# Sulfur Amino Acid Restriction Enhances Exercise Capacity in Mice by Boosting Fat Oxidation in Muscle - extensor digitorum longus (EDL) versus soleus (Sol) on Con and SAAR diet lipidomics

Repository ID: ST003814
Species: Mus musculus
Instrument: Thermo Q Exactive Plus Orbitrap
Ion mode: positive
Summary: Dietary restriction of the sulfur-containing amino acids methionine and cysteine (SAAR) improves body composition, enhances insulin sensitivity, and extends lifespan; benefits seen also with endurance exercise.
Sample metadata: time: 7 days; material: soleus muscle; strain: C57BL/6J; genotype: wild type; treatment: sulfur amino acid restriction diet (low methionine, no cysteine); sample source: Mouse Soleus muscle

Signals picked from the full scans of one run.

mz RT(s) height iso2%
378.357 615 3.1e5 -
546.370 617 2.8e6 7
560.386 617 1.3e6 -
494.492 617 1.2e6 -
361.309 617 1.2e6 -
532.355 617 7.6e5 -
482.492 617 7.5e5 -
361.330 617 5.8e5 -
558.370 617 3.9e5 -
481.247 617 3.3e5 -
383.313 617 3.2e5 -
332.294 618 3.1e6 -
417.369 618 2.3e6 -
270.278 618 1.1e6 -
440.445 618 9.9e5 -
407.387 618 8.7e5 -
468.477 618 5.4e5 -
679.634 618 3.7e5 -
447.380 620 1.3e6 -
880.568 620 4.7e5 -
425.398 620 4.4e5 -
411.289 620 3.0e5 -
328.320 621 1.6e6 -
860.666 621 1.1e6 -
364.214 622 2.9e6 -
482.456 622 2.0e6 -
699.603 622 1.6e6 -
898.579 622 1.3e6 18
505.415 622 8.3e5 -
538.519 622 7.7e5 -
566.550 622 6.8e5 -
564.534 622 6.0e5 -
610.488 622 5.7e5 -
487.411 622 4.3e5 -
836.542 622 3.3e5 -
418.309 624 2.7e6 5
552.535 624 1.8e6 -
480.425 624 5.7e5 -
566.514 624 3.9e5 -
291.195 624 3.3e5 -
411.419 624 3.2e5 -
382.310 625 8.6e5 -
411.310 625 4.4e5 -
495.440 625 3.5e5 -
346.273 627 1.4e6 -
351.229 627 8.6e5 -
428.336 627 8.4e5 -
676.303 627 5.9e5 -
370.331 627 4.2e5 -
552.498 627 3.1e5 -
352.320 627 3.0e5 -
816.640 628 1.2e6 -
557.339 628 1.0e6 -
715.634 628 4.4e5 -
339.286 628 4.0e5 -
838.522 628 4.0e5 -
331.263 628 3.5e5 -
433.292 628 3.3e5 -
265.252 629 2.8e6 -
305.245 629 1.5e6 -
261.221 629 3.6e5 -
317.304 629 3.2e5 -
300.289 629 3.1e5 -
674.287 631 1.5e6 -
622.576 631 3.0e5 -
285.221 632 2.2e6 -
425.341 632 7.2e5 -
566.462 632 4.6e5 -
373.309 634 1.8e6 -
485.431 634 1.2e6 -
408.308 634 1.0e6 -
431.384 634 7.9e5 -
473.431 634 4.3e5 -
459.415 634 3.1e5 -
365.232 635 1.4e6 -
772.614 635 1.3e6 10
407.279 635 1.3e6 -
709.680 635 1.0e6 -
346.295 635 8.0e5 -
856.533 635 7.2e5 -
351.250 635 6.1e5 -
436.399 635 3.4e5 -
383.242 636 1.4e6 -
820.520 636 1.1e6 25
405.224 636 1.1e6 -
540.498 636 9.1e5 -
688.499 636 5.3e5 -
862.559 636 5.3e5 -
409.403 636 4.2e5 -
424.238 636 4.0e5 -
306.276 636 3.5e5 -
421.403 636 3.4e5 -
693.455 636 3.1e5 -
779.470 638 7.9e5 -
396.325 638 6.5e5 -
341.160 638 6.2e5 -
523.472 638 5.2e5 -
259.169 638 4.9e5 -
374.313 638 4.4e5 -
327.229 638 3.8e5 -
692.298 639 7.4e5 -
828.754 639 5.1e5 -
397.367 639 3.2e5 -
560.386 641 1.4e6 -
751.631 641 9.8e5 14
574.402 641 5.8e5 -
313.216 641 4.6e5 -
816.754 641 4.3e5 -
546.370 641 4.2e5 -
787.702 641 3.3e5 -
395.387 642 2.9e6 -
473.281 642 2.9e6 -
728.587 642 1.4e6 -
477.466 642 9.3e5 -
352.190 642 5.6e5 -
522.436 642 5.0e5 -
324.326 642 4.1e5 -
500.430 643 1.2e6 -
701.204 643 1.1e6 53
411.383 643 6.9e5 -
367.335 643 4.9e5 -
723.185 643 3.6e5 -
307.299 643 3.2e5 -
528.425 643 3.1e5 -
982.624 645 6.5e5 -
298.310 646 8.3e5 -
684.562 649 1.4e6 -
267.268 649 5.5e5 -
285.278 649 4.3e5 -
398.326 649 3.8e5 -
800.494 649 3.4e5 -
790.559 650 3.1e6 9
363.252 650 1.6e6 -
561.418 650 1.4e6 -
346.310 650 8.4e5 -
547.402 650 6.5e5 -
780.516 650 5.3e5 -
493.461 650 5.3e5 -
575.434 650 4.9e5 -
437.340 650 3.8e5 -
376.341 650 3.1e5 -
573.418 652 1.7e6 -
812.541 652 1.0e6 -
407.293 652 8.0e5 -
866.590 652 7.5e5 -
570.382 652 7.5e5 -
519.371 652 7.4e5 -
255.210 652 7.2e5 -
556.366 652 6.8e5 -
485.271 652 3.4e5 -
563.397 652 3.3e5 -
353.244 652 3.3e5 -
420.308 652 3.2e5 -
402.337 652 3.2e5 -
385.234 653 1.9e6 -
416.336 653 1.2e6 -
339.325 653 8.6e5 -
532.366 653 8.0e5 -
483.271 653 7.9e5 -
365.302 653 7.7e5 -
349.271 653 7.3e5 -
417.297 653 6.5e5 -
376.328 653 6.3e5 -
834.585 653 6.2e5 -
818.590 653 5.6e5 -
714.279 653 5.3e5 -
774.564 653 5.1e5 -
658.292 653 5.0e5 -
449.340 653 4.9e5 -
371.294 653 4.8e5 -
359.204 653 4.8e5 -
456.347 653 4.8e5 -
698.285 653 4.7e5 -
721.584 653 4.5e5 -
378.344 653 4.4e5 -
317.283 653 4.4e5 -
483.365 653 3.9e5 -
377.302 653 3.8e5 -
433.292 653 3.5e5 -
395.315 653 3.4e5 -
419.350 653 3.2e5 -
704.634 655 2.7e6 -
397.307 655 1.7e6 -
421.292 655 1.5e6 -
794.155 655 1.3e6 -
395.291 655 1.2e6 -
413.266 655 1.2e6 -
393.297 655 1.1e6 -
423.214 655 1.1e6 -
613.365 655 9.6e5 -
405.333 655 9.1e5 -
399.323 655 8.8e5 -
360.323 655 8.2e5 -
734.097 655 8.1e5 -
365.266 655 7.2e5 -
468.228 655 7.1e5 -
739.574 655 6.5e5 -
311.234 655 5.9e5 -
363.156 655 5.7e5 -
483.380 655 5.5e5 -
